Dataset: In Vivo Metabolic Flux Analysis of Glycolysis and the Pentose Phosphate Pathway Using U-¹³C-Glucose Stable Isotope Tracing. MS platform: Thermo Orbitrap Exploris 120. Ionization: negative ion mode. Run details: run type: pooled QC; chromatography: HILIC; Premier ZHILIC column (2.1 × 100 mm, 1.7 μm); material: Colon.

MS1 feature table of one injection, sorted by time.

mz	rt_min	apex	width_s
99.926	0.01	2.1e5	3
132.900	0.01	8.7e4	10
121.016	0.02	1.0e5	1
145.027	0.02	7.3e4	1
112.015	0.02	5.3e4	2
90.010	0.02	3.0e4	1
85.004	0.03	2.3e5	3
114.949	0.03	9.4e4	7
109.016	0.03	6.2e4	2
79.018	0.03	4.7e4	1
80.002	0.04	2.1e5	4
145.027	0.04	1.1e5	2
104.013	0.04	1.1e5	10
90.010	0.04	3.9e4	16
84.991	0.05	2.5e5	2
101.061	0.05	1.3e5	7
136.026	0.05	6.2e4	3
92.013	0.05	6.0e4	14
122.035	0.05	2.8e4	3
112.015	0.06	6.1e4	2
89.025	0.06	2.0e5	2
134.047	0.06	1.9e5	3
119.017	0.06	1.0e5	2
99.926	0.07	2.1e5	4
98.949	0.07	1.7e5	2
145.027	0.08	9.4e4	6
88.040	0.08	7.4e4	19
98.949	0.09	1.7e5	2
122.035	0.10	2.7e4	5
80.002	0.11	1.6e5	3
87.003	0.11	7.9e4	1
98.025	0.11	7.2e4	4
98.949	0.12	1.7e5	1
96.020	0.12	1.2e5	4
112.015	0.12	5.9e4	5
80.002	0.13	1.6e5	2
109.016	0.13	7.0e4	2
98.949	0.14	1.8e5	3
96.020	0.14	1.2e5	3
119.017	0.14	1.0e5	2
85.029	0.14	6.3e4	4
85.004	0.15	2.1e5	4
99.926	0.15	2.1e5	2
101.061	0.15	1.3e5	2
98.025	0.15	7.4e4	13
119.017	0.15	1.1e5	5
101.061	0.16	1.3e5	1
87.003	0.16	8.0e4	4
100.946	0.16	6.5e4	7
99.926	0.17	2.2e5	3
93.046	0.17	3.9e4	6
116.943	0.17	2.7e4	2
80.002	0.18	1.6e5	4
132.900	0.18	8.7e4	8
100.946	0.18	6.3e4	9
134.047	0.19	1.9e5	13
116.923	0.19	8.6e4	12
87.003	0.19	7.8e4	4
96.009	0.19	4.4e4	5
119.017	0.20	1.1e5	6
136.026	0.20	5.7e4	9
112.015	0.21	6.2e4	4
74.025	0.21	4.2e4	13
85.004	0.22	2.1e5	7
126.905	0.22	1.4e5	2
101.061	0.22	1.2e5	2
116.924	0.22	9.1e4	5
76.970	0.22	6.8e4	3
121.016	0.23	1.3e5	6
80.002	0.23	1.7e5	2
104.013	0.23	8.5e4	5
126.905	0.24	1.5e5	2
109.016	0.24	7.9e4	11
87.003	0.25	7.8e4	5
76.970	0.26	6.4e4	1
112.015	0.26	6.4e4	2
93.046	0.26	4.1e4	3
120.034	0.26	2.8e4	3
94.981	0.26	1.3e5	7
80.002	0.27	1.7e5	5
85.029	0.27	6.6e4	2
136.026	0.27	6.5e4	5
124.007	0.27	4.0e4	2
96.009	0.27	3.9e4	10
122.035	0.27	2.8e4	3
101.061	0.28	1.3e5	5
126.905	0.28	1.3e5	2
118.016	0.28	9.9e4	3
92.013	0.28	5.4e4	3
130.087	0.30	4.9e4	5
96.020	0.31	1.1e5	3
104.013	0.31	8.5e4	3
76.970	0.31	6.8e4	5
119.017	0.32	1.2e5	6
85.029	0.32	6.4e4	5
135.895	0.33	2.7e5	3
85.004	0.33	2.1e5	5
145.027	0.33	1.0e5	8
98.949	0.34	1.9e5	7
126.905	0.34	1.7e5	5
132.900	0.34	1.3e5	4
74.991	0.34	1.2e5	2
100.946	0.34	5.4e4	4
80.002	0.34	1.9e5	5
121.016	0.34	1.4e5	13
104.013	0.34	1.0e5	3
109.016	0.34	8.7e4	12
136.026	0.34	7.3e4	12
112.015	0.34	7.1e4	5
79.018	0.34	6.3e4	22
108.032	0.34	5.7e4	29
112.999	0.34	4.5e4	22
122.035	0.34	3.0e4	5
135.895	0.35	3.3e5	3
91.022	0.35	2.2e5	2
84.991	0.35	2.1e5	4
114.949	0.35	1.0e5	18
92.013	0.35	6.4e4	4
141.021	0.35	3.2e4	2
103.018	0.35	2.5e4	26
96.020	0.36	1.5e5	6
158.000	0.36	7.6e4	2
90.010	0.38	2.6e5	2
110.000	0.38	5.6e4	2
91.030	0.39	2.6e5	2
116.025	0.39	6.9e4	3
126.996	0.39	6.6e4	1
158.061	0.39	3.2e4	2
111.020	0.40	1.2e5	2
151.015	0.40	9.5e4	2
98.949	0.40	8.5e4	4
136.040	0.40	6.9e4	2
104.013	0.40	5.1e4	2
149.061	0.40	4.4e4	3
93.046	0.40	3.9e4	4
108.020	0.40	2.6e4	2
79.030	0.40	2.6e4	2
152.035	0.41	1.2e5	2
132.020	0.41	6.9e4	2
77.014	0.41	2.8e4	2
150.002	0.41	8.1e4	2
130.087	0.41	4.1e4	6
99.045	0.41	3.8e4	4
113.061	0.41	3.0e4	3
95.050	0.41	2.7e4	3
118.927	0.42	1.6e5	6
146.025	0.42	1.2e5	2
106.041	0.42	5.3e4	2
109.041	0.42	3.9e4	2
151.040	0.43	3.0e5	2
136.017	0.43	9.8e4	2
88.040	0.43	7.0e4	10
104.013	0.43	7.0e4	6
128.997	0.43	5.4e4	2
118.030	0.43	4.8e4	2
130.993	0.43	3.7e4	2
94.005	0.44	1.7e5	2
118.016	0.44	9.0e4	4
145.027	0.44	8.2e4	3
85.029	0.44	6.6e4	7
151.076	0.44	5.2e4	2
96.009	0.44	4.0e4	9
112.999	0.44	3.8e4	5
95.025	0.44	2.9e4	13
143.108	0.44	4.5e4	4
105.989	0.45	1.6e5	1
94.981	0.46	6.7e4	8
116.072	0.46	2.7e4	5
87.003	0.47	2.5e5	2
85.029	0.47	7.3e4	2
86.007	0.47	5.8e4	2
108.045	0.47	3.7e4	2
112.040	0.47	3.2e4	1
70.030	0.48	2.2e5	2
119.996	0.48	9.4e4	1
123.045	0.48	3.1e4	2
131.071	0.48	2.8e4	9
143.108	0.48	4.7e4	2
76.970	0.48	3.2e4	8
71.033	0.48	2.9e4	1
154.015	0.48	2.8e4	2
134.047	0.49	1.8e5	3
80.002	0.49	1.3e5	5
96.020	0.49	1.2e5	9
121.016	0.49	1.1e5	6
145.027	0.49	9.4e4	4
109.030	0.49	6.5e4	2
112.015	0.49	5.5e4	4
92.013	0.49	4.9e4	13
116.934	0.49	3.9e4	5
98.949	0.50	2.6e5	2
147.969	0.50	1.3e5	1
114.949	0.51	6.1e4	4
132.900	0.51	3.7e4	4
79.957	0.52	3.2e4	1
98.025	0.52	8.9e4	8
118.016	0.52	8.1e4	3
135.895	0.52	7.9e4	6
85.029	0.52	5.9e4	4
140.035	0.52	4.7e4	2
